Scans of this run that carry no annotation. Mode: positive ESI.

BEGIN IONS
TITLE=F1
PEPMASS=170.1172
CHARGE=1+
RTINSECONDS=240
79.054 40
81.070 14
83.085 60
93.070 19
97.101 100
100.112 13
107.085 98
124.112 56
125.096 99
135.080 44
142.122 31
152.107 20
153.091 20
170.117 90
END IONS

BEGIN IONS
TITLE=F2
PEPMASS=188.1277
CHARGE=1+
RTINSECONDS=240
79.054 7
83.085 13
93.070 5
97.101 27
107.085 33
109.101 3
124.112 14
125.096 38
135.080 26
142.122 19
152.107 12
153.091 21
170.117 100
171.101 3
END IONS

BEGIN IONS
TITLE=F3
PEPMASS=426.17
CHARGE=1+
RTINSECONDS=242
253.122 26
283.132 20
285.111 22
299.127 37
327.122 48
345.133 67
355.116 25
363.144 35
373.127 67
373.166 23
391.099 23
391.138 100
409.151 64
426.169 30
END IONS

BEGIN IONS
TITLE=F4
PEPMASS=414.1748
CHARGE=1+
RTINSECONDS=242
269.117 28
287.127 41
315.121 60
319.117 27
333.132 75
343.117 37
343.154 26
351.143 46
361.127 94
361.165 26
379.100 38
379.138 100
397.150 51
414.172 38
END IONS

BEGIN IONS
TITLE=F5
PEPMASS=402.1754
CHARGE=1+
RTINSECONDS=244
257.116 28
275.127 33
285.111 25
303.122 60
307.117 28
321.095 26
321.133 69
331.116 42
339.143 37
349.127 87
367.100 33
367.138 100
384.193 39
385.149 35
END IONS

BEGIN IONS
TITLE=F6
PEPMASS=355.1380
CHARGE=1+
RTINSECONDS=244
109.065 48
161.096 51
189.091 54
203.107 59
217.122 46
229.122 46
231.101 56
245.116 77
273.112 100
291.123 99
319.118 87
319.154 46
337.130 95
355.136 67
END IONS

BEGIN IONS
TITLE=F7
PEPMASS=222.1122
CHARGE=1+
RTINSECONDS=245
134.060 2
148.075 4
148.111 3
176.106 8
177.091 4
178.084 2
194.117 55
195.088 2
204.066 2
204.101 27
204.138 6
205.085 4
207.111 3
222.112 100
END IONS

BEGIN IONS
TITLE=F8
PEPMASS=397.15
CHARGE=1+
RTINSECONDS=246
191.082 49
227.107 68
241.122 43
245.116 44
269.117 57
273.112 42
287.128 62
297.112 43
315.122 85
333.133 81
343.117 46
361.125 79
379.139 100
397.150 88
END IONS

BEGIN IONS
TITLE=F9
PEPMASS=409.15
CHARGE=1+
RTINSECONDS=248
171.116 36
239.106 41
257.115 40
271.132 42
285.112 42
299.127 56
327.122 75
327.159 37
345.133 95
363.144 42
373.129 86
391.138 84
391.182 41
409.149 100
END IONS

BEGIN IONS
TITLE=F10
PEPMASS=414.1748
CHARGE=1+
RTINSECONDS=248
269.117 27
273.112 26
287.127 38
315.121 58
333.095 25
333.132 64
343.117 30
351.143 45
361.127 81
361.165 30
379.099 26
379.138 100
397.149 50
414.173 26
END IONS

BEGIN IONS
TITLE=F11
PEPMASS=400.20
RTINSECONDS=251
273.111 42
291.122 25
301.106 45
301.143 35
319.117 62
319.153 32
329.101 27
329.138 33
337.127 50
347.111 56
347.148 65
365.122 100
365.160 60
383.132 49
END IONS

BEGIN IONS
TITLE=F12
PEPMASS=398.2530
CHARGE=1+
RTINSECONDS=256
79.053 11
81.069 9
91.054 10
101.060 14
117.070 11
234.149 19
252.159 89
270.169 32
317.138 12
345.134 13
363.145 21
380.243 29
381.155 13
398.255 100
END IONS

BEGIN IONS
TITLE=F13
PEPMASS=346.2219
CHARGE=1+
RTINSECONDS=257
81.070 3
93.070 4
102.055 52
105.070 4
107.085 4
120.065 18
133.101 4
145.101 3
147.117 5
265.108 4
293.102 4
311.113 5
328.212 12
346.225 100
END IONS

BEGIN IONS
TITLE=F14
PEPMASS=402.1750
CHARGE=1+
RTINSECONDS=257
257.117 25
261.112 30
275.127 39
285.111 25
303.121 66
321.132 77
331.116 49
339.143 44
349.127 95
349.165 34
367.101 25
367.138 100
385.148 32
402.178 26
END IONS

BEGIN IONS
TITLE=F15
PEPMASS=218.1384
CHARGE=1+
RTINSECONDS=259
95.085 9
97.065 26
113.096 12
115.075 5
143.070 5
155.106 100
201.112 12
END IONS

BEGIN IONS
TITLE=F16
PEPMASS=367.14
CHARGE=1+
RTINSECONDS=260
112.076 97
187.110 54
215.106 47
229.122 45
257.117 59
275.127 46
285.112 64
285.147 46
303.122 91
303.158 44
321.134 50
331.117 64
349.130 86
367.138 100
END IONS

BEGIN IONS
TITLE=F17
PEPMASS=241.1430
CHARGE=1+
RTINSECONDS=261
85.028 17
101.023 89
107.085 14
109.065 12
121.065 10
121.101 15
123.080 8
123.117 34
125.096 10
139.111 8
165.091 21
205.122 8
223.133 100
241.143 43
END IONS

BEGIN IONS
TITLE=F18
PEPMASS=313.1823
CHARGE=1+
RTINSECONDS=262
81.070 19
97.011 25
107.085 18
111.026 27
113.042 19
123.117 19
131.085 19
141.037 38
145.101 19
157.032 28
159.047 18
249.111 19
295.173 41
313.184 100
END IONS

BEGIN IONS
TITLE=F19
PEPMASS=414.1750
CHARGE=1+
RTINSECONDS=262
269.117 22
273.112 20
287.127 39
297.111 20
315.121 49
315.158 26
333.132 63
343.117 32
351.143 43
361.127 68
361.165 32
379.138 100
379.176 23
397.148 47
END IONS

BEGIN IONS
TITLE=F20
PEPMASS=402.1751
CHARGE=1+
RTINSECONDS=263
257.117 27
261.111 26
275.127 36
285.111 29
303.121 60
307.117 27
321.132 69
331.117 42
331.153 24
339.143 43
349.127 82
349.165 32
367.138 100
385.149 35
END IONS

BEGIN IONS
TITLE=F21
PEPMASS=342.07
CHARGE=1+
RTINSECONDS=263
144.057 5
158.072 100
159.080 81
160.088 16
198.975 16
204.078 38
214.970 11
236.990 12
261.111 7
279.122 6
282.995 79
307.117 11
325.128 8
342.069 21
END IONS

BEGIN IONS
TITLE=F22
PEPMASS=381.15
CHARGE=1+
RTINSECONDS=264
145.101 40
211.111 39
215.107 39
225.127 43
229.122 71
253.121 41
257.116 50
271.132 64
299.127 92
317.138 97
327.122 39
335.149 37
345.133 89
363.145 100
END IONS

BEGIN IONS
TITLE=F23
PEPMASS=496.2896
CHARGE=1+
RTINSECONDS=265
93.070 3
95.049 5
109.065 3
114.091 14
124.075 4
138.091 11
159.080 4
166.123 5
219.102 6
237.112 16
442.259 3
460.268 35
478.279 100
496.282 6
END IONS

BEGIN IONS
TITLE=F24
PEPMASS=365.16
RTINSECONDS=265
227.106 33
241.121 31
255.101 28
255.137 48
273.113 30
283.132 43
301.108 34
301.143 57
319.118 29
319.156 34
329.139 38
347.114 35
347.152 65
365.163 100
END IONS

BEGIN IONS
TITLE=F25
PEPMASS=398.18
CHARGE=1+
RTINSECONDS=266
255.138 17
257.117 18
271.132 29
289.143 20
299.127 39
317.138 65
327.122 26
335.148 40
345.133 68
345.170 23
363.105 25
363.143 100
381.155 67
398.176 31
END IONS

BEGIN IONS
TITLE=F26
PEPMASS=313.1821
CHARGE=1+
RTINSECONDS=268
81.070 17
95.085 16
97.010 24
111.026 32
113.042 23
123.117 19
131.085 15
141.036 41
145.101 20
157.031 32
159.047 23
227.109 16
295.172 47
313.182 100
END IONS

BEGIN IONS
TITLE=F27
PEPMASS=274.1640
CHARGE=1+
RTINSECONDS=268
83.085 7
107.085 2
109.101 3
111.080 7
125.096 2
151.111 2
153.091 22
169.122 16
179.106 2
193.122 5
211.132 100
221.117 2
239.127 5
END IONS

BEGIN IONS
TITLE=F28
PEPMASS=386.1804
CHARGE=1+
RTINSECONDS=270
241.123 19
245.116 26
259.132 33
287.127 52
291.122 21
305.101 30
305.137 70
315.121 32
323.112 19
323.148 41
333.132 85
351.106 37
351.143 100
369.154 48
END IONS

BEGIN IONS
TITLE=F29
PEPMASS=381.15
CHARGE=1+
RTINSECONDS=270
211.112 30
215.106 34
229.121 36
257.116 33
271.133 45
275.127 30
289.142 35
299.127 57
317.138 75
327.122 33
335.149 30
345.133 59
363.144 74
381.154 100
END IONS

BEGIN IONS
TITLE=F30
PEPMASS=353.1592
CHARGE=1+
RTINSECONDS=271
159.117 39
173.096 42
215.106 50
229.122 53
243.137 62
271.132 67
289.107 53
289.143 78
307.117 41
317.138 99
335.112 57
335.151 83
336.144 39
353.160 100
END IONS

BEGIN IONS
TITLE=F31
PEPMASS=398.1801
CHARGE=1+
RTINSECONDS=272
271.132 25
289.143 21
299.127 41
303.122 17
317.138 54
327.122 22
335.111 17
335.148 37
345.133 61
345.170 21
363.106 19
363.143 100
381.154 56
398.175 23
END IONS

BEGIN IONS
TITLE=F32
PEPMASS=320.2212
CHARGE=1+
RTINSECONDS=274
81.070 3
93.070 4
107.085 3
110.096 7
119.085 2
133.101 2
136.112 2
152.107 2
242.190 4
260.200 12
278.211 14
302.140 2
302.211 6
320.221 100
END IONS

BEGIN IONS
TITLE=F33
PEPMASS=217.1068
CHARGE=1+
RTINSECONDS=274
83.049 16
83.085 2
85.065 3
89.023 2
89.060 11
101.059 15
111.044 68
127.075 5
129.054 17
155.070 100
171.116 3
173.080 95
199.096 10
217.107 72
END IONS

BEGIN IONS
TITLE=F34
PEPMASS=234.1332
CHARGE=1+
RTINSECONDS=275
83.049 3
89.059 4
101.060 3
111.044 22
129.054 6
155.070 33
173.081 45
199.096 9
202.122 3
216.100 4
216.136 2
217.107 100
END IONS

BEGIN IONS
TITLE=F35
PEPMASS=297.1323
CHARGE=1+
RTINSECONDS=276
83.050 15
97.066 14
137.059 18
173.096 15
187.111 21
191.106 23
205.122 41
215.106 25
219.101 11
233.117 100
251.127 82
261.111 17
279.122 41
297.130 39
END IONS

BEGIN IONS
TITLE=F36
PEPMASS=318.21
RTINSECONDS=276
148.112 3
176.107 42
191.106 3
211.132 6
219.101 3
237.112 5
241.106 2
255.122 16
265.107 4
265.142 2
283.117 7
300.125 3
301.128 5
318.206 100
END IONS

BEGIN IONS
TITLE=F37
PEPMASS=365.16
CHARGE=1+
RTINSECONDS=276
157.101 28
199.111 25
213.127 28
227.106 34
241.122 27
255.138 31
283.132 35
301.143 51
319.118 33
319.155 41
329.138 50
347.113 34
347.151 58
365.160 100
END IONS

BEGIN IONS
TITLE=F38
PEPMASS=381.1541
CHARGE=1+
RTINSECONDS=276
173.096 33
201.127 30
215.107 30
229.122 36
257.117 42
271.132 49
289.143 31
299.127 60
317.138 76
335.149 32
345.133 64
345.170 31
363.145 80
381.152 100
END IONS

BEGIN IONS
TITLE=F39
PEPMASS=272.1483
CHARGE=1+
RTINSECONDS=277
90.055 55
95.085 9
109.101 13
137.096 54
139.075 16
155.106 8
165.091 100
182.081 8
191.106 6
226.143 35
237.112 11
254.138 40
255.122 8
272.148 17
END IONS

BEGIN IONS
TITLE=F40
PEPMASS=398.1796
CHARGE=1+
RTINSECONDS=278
229.122 24
271.132 32
289.143 23
299.127 44
317.138 68
327.122 22
335.148 41
345.133 60
345.169 20
363.105 19
363.143 100
363.180 20
381.154 67
398.176 30
END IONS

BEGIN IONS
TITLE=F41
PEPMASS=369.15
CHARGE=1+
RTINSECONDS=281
173.096 41
189.090 40
203.106 43
241.123 41
245.116 54
259.132 63
269.117 42
287.127 95
305.138 100
315.121 54
333.132 90
334.134 55
351.144 89
369.151 57
END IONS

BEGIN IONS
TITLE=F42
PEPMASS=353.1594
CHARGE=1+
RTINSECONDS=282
157.101 46
187.111 49
201.126 43
215.106 50
229.122 50
243.137 59
267.185 88
271.132 73
289.107 59
289.143 95
317.138 88
335.111 64
335.149 100
353.159 93
END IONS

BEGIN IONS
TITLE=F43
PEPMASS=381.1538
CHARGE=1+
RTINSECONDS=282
215.106 35
229.122 42
253.122 39
257.117 40
271.132 64
289.143 39
299.127 62
303.123 35
317.138 84
335.150 52
345.133 72
345.169 34
363.145 84
381.153 100
END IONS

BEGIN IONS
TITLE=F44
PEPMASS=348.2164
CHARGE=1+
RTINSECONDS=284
124.112 4
200.143 2
267.122 2
271.153 1
272.200 4
295.117 2
302.210 3
304.190 3
304.227 2
313.127 2
316.190 27
330.135 2
330.206 3
348.216 100
END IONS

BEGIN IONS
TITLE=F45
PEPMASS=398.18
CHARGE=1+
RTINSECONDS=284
229.122 19
271.132 24
289.143 22
299.127 37
303.122 19
317.138 60
327.122 19
335.149 38
345.133 58
345.170 24
363.143 100
363.181 20
381.154 63
398.181 22
END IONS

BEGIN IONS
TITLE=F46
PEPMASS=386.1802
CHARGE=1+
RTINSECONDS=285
245.116 20
259.132 32
269.117 18
287.127 44
291.122 20
305.137 62
315.122 23
323.111 19
323.148 33
333.132 67
333.169 22
351.106 20
351.143 100
369.153 41
END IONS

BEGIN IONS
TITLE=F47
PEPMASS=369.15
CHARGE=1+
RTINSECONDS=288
107.085 41
145.101 42
171.116 42
231.138 43
241.122 52
245.117 49
259.132 75
287.127 82
305.137 98
315.121 46
333.132 100
351.144 97
352.141 43
369.151 55
END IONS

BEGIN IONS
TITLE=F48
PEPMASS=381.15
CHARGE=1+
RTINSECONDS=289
185.132 38
215.106 38
229.122 44
257.116 41
271.132 64
299.127 55
299.163 43
317.138 83
327.122 38
335.147 42
345.133 59
345.170 44
363.144 89
381.153 100
END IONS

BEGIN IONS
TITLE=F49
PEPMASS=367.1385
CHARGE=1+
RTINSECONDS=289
215.106 62
229.122 55
243.138 49
257.117 60
285.111 61
285.148 64
303.122 78
303.158 68
321.133 49
331.116 57
331.154 77
349.128 100
349.166 59
367.136 98
END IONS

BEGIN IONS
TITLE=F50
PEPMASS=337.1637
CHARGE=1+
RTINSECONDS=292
217.097 7
227.081 7
241.097 12
242.081 5
245.092 100
259.108 15
273.112 4
273.148 6
277.118 9
287.102 20
301.142 6
305.112 20
319.117 5
319.154 7
END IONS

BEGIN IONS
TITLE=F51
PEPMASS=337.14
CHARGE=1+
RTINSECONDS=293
217.097 7
227.081 6
241.098 13
245.092 100
259.108 16
273.112 5
273.148 6
277.116 8
287.102 22
301.142 7
305.112 21
319.117 6
319.154 8
337.136 53
END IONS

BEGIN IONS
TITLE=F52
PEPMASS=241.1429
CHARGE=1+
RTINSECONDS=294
101.023 24
104.070 21
107.085 22
121.101 24
135.080 28
165.091 22
177.091 16
181.086 100
181.121 22
183.101 24
195.100 19
205.122 18
223.133 58
241.143 24
END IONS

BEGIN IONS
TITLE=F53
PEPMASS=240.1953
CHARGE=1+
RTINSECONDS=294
84.081 3
86.060 14
87.044 26
98.060 6
102.055 3
104.070 100
116.070 9
170.117 10
172.133 50
208.096 2
222.112 2
222.148 2
223.133 4
240.195 84
END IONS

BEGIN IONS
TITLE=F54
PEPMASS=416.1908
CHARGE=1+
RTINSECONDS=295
271.133 34
275.127 33
289.143 43
299.127 30
317.138 66
321.133 30
335.111 32
335.148 82
345.133 46
353.159 44
363.144 99
381.115 33
381.154 100
399.167 33
END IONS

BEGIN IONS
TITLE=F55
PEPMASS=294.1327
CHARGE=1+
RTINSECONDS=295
87.044 22
138.091 18
139.039 6
150.091 47
155.070 6
202.121 11
230.117 17
234.112 8
248.127 18
258.112 50
276.122 95
276.159 11
285.219 8
294.133 100
END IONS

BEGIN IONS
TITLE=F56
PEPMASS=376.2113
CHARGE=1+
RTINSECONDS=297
93.070 2
107.085 3
125.096 2
153.091 2
206.117 14
295.117 2
298.179 2
316.191 2
323.148 2
332.221 5
340.190 2
345.174 3
358.202 11
376.211 100
END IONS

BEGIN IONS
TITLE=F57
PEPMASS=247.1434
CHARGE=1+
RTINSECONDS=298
131.085 7
147.055 18
157.101 7
159.117 10
174.091 16
174.127 11
187.111 12
188.106 13
201.126 12
202.122 100
212.107 9
229.123 7
230.117 43
247.143 90
END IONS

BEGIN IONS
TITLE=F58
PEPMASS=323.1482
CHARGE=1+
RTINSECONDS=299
157.101 32
161.096 29
171.117 31
199.111 29
203.106 32
213.127 31
217.121 43
231.136 29
259.133 54
277.143 45
287.127 46
291.133 54
305.139 62
323.150 100
END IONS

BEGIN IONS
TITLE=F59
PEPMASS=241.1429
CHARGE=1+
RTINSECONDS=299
107.085 44
121.101 80
123.080 33
135.080 31
159.117 30
163.112 38
165.091 30
177.127 35
181.086 75
181.122 43
195.101 33
205.122 40
223.133 100
241.142 35
END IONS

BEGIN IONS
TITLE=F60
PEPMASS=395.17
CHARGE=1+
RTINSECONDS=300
145.101 38
157.101 40
173.096 41
215.106 37
229.121 37
243.137 39
267.137 44
285.148 61
313.142 65
331.153 86
349.165 46
359.149 81
377.161 100
395.166 99
END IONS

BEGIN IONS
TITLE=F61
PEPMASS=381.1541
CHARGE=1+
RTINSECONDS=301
157.101 39
229.122 46
243.137 40
257.117 41
271.132 69
289.143 43
299.127 71
317.138 97
335.149 51
345.132 73
345.169 48
363.143 100
363.182 43
381.153 83
END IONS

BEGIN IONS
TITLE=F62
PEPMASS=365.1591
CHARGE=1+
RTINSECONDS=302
171.116 29
199.111 27
213.127 27
241.122 33
255.138 39
259.132 36
273.148 31
283.132 44
301.143 75
319.154 42
329.138 52
329.175 30
347.149 70
365.159 100
END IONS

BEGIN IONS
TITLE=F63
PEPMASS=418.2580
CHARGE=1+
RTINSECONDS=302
144.081 5
146.096 3
187.135 2
200.143 14
212.143 7
214.159 14
215.167 27
270.221 4
298.215 2
319.153 2
337.128 2
358.237 2
365.162 2
418.259 100
END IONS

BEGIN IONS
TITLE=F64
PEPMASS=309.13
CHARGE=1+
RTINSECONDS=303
157.101 31
159.117 26
161.096 27
175.111 32
199.111 26
203.106 35
217.122 40
245.117 55
263.128 39
273.112 33
273.148 28
291.123 56
291.160 26
309.131 100
END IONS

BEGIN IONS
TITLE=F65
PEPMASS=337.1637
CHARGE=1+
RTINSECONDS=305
121.065 26
145.101 27
159.117 30
173.096 30
213.127 29
245.116 28
255.137 35
273.112 30
273.148 53
291.123 30
301.143 53
319.118 40
319.155 72
337.164 100
END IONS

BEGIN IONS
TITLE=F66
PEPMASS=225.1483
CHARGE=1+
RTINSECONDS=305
85.028 98
99.044 35
107.085 22
109.065 15
121.101 14
123.080 21
123.117 65
149.096 17
151.075 14
167.106 17
179.106 14
183.137 13
207.138 100
225.148 32
END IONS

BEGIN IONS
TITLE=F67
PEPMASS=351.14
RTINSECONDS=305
157.101 25
171.116 25
241.122 32
245.116 24
259.132 31
269.117 24
287.127 49
287.163 29
305.138 38
315.121 30
315.158 31
333.133 53
333.170 33
351.142 100
END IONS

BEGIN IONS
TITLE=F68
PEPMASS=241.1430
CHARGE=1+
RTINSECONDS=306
107.085 23
121.101 100
123.080 33
135.080 26
149.096 21
159.117 27
177.091 24
177.127 31
181.086 37
195.101 35
205.122 33
223.097 30
223.132 56
241.141 22
END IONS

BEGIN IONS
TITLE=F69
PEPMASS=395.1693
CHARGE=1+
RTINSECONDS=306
109.065 46
119.085 45
225.127 51
271.132 53
285.148 74
313.142 91
317.138 51
331.117 45
331.153 93
341.138 47
359.149 90
377.120 54
377.160 100
395.169 99
END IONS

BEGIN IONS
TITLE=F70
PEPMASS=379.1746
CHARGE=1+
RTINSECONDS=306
109.065 22
199.112 24
255.138 25
269.153 26
287.127 27
297.147 34
315.122 31
315.158 44
333.133 27
333.170 22
343.154 51
361.127 32
361.165 51
379.175 100
END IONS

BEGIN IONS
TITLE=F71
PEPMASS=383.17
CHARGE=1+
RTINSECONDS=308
105.070 49
135.080 53
157.101 52
245.117 53
255.138 63
259.132 53
273.148 67
301.142 99
319.154 100
329.138 67
347.148 81
348.151 65
365.158 95
366.160 63
END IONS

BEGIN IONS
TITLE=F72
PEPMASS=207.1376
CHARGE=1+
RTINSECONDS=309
85.028 100
105.070 8
119.085 11
123.080 8
123.117 43
133.101 9
147.080 10
147.117 9
149.096 11
161.096 15
161.132 7
189.089 8
189.127 13
207.137 43
END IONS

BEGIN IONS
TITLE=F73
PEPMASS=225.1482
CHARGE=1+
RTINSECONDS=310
85.028 32
99.044 100
107.085 39
109.065 30
121.101 19
123.080 25
123.117 32
149.096 22
167.106 41
179.106 22
183.138 38
207.102 16
207.137 49
225.148 32
END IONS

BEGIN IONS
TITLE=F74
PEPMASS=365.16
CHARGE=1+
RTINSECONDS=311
145.101 21
157.101 25
171.117 26
227.106 22
241.121 27
255.138 38
273.148 28
283.133 30
287.127 23
301.143 55
319.153 49
329.138 45
347.148 60
365.158 100
END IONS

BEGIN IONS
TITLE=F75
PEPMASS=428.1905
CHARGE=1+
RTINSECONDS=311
287.128 28
301.143 32
311.128 26
329.139 61
329.175 27
333.133 25
347.150 76
351.144 24
357.134 32
365.159 55
375.144 66
375.182 34
393.153 100
411.163 44
END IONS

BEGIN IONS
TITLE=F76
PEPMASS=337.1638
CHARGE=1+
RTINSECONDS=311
157.101 32
187.112 35
231.137 31
245.117 35
255.137 34
259.132 32
273.112 34
273.148 64
291.122 34
291.159 32
301.143 62
319.117 37
319.154 72
337.164 100
END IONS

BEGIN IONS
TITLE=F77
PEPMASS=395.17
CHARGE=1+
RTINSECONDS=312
161.096 29
225.127 29
229.122 31
243.137 33
267.137 34
271.132 36
285.148 45
313.142 61
317.138 36
331.153 82
341.138 36
359.148 70
377.159 84
395.169 100
END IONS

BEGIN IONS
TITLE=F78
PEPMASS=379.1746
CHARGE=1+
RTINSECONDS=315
229.121 26
241.122 29
269.152 27
273.147 29
297.148 38
301.142 27
315.122 33
315.158 55
333.132 28
333.170 34
343.154 46
361.127 35
361.165 66
379.175 100
END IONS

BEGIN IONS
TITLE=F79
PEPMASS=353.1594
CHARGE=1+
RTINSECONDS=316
173.096 34
201.127 35
215.106 37
229.122 46
243.138 52
261.148 38
271.132 66
275.127 41
289.143 81
299.127 36
307.153 49
317.138 93
335.148 100
353.158 99
END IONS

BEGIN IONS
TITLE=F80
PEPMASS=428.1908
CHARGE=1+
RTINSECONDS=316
283.132 21
287.127 22
301.143 33
329.138 41
333.133 23
347.148 62
351.143 22
357.132 28
365.159 42
375.143 57
375.181 25
393.153 100
393.193 24
411.163 39
END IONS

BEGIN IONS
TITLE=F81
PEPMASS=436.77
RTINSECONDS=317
89.060 98
107.085 47
109.065 41
123.080 42
133.086 61
133.101 51
145.101 45
327.159 46
355.153 78
373.166 76
383.145 52
391.179 51
401.155 71
419.168 100
END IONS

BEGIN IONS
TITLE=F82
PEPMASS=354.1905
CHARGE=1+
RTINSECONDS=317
173.096 12
175.111 14
255.137 18
259.132 13
273.147 20
275.163 22
283.132 13
291.158 12
301.142 30
319.116 12
319.153 36
337.127 12
337.163 100
354.193 12
END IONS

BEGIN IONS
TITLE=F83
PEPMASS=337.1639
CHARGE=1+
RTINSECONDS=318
164.070 43
171.117 34
173.096 34
187.112 37
213.127 37
231.137 38
255.137 53
273.113 36
273.147 64
291.158 36
301.143 69
319.117 41
319.154 85
337.164 100
END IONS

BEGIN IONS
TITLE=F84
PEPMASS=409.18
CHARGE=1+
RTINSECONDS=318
81.033 69
127.039 68
135.080 70
175.007 100
271.132 65
299.127 74
299.163 67
327.159 88
345.133 82
345.168 83
355.154 75
373.164 94
391.138 74
391.180 80
END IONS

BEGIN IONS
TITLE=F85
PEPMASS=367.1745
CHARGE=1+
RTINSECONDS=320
215.106 50
229.122 54
243.138 50
257.117 53
257.153 64
285.148 94
303.122 67
303.158 100
313.143 51
321.133 52
331.153 97
349.127 62
349.164 87
367.173 86
END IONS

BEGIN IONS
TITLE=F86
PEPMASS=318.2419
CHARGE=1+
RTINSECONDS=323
95.085 3
113.096 5
223.096 4
223.133 5
237.112 4
246.184 4
255.122 4
265.107 3
265.142 4
283.119 4
289.215 5
300.124 4
300.161 4
318.242 100
END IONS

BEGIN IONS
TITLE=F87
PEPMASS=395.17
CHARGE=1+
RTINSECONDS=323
171.116 33
229.122 32
243.137 34
267.137 34
271.133 42
285.148 47
313.142 67
317.138 40
331.154 82
341.138 36
349.164 33
359.148 76
377.159 78
395.168 100
END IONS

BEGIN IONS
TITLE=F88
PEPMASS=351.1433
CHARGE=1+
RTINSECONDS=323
199.112 29
217.122 26
241.122 31
259.132 31
269.117 26
269.153 25
287.127 50
287.163 36
305.138 39
315.121 33
315.158 41
333.132 55
333.170 54
351.140 100
END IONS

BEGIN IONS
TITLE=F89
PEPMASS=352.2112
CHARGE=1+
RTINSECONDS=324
85.065 20
102.091 18
163.111 7
177.127 7
187.112 9
191.106 8
205.122 15
223.133 56
233.117 9
251.127 100
317.138 12
334.166 6
335.148 14
352.212 10
END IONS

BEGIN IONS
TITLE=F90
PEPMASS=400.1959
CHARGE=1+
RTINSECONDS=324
259.133 25
273.149 33
291.159 22
301.143 61
305.139 30
319.154 68
329.139 36
337.128 26
337.165 42
347.149 84
347.186 24
365.122 28
365.160 100
383.171 42
END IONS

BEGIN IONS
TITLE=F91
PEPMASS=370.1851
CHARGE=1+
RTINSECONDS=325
208.119 46
243.137 25
261.148 16
271.132 36
275.127 19
289.142 59
299.127 23
307.153 37
317.138 56
317.174 19
335.111 23
335.148 100
335.185 17
353.159 69
END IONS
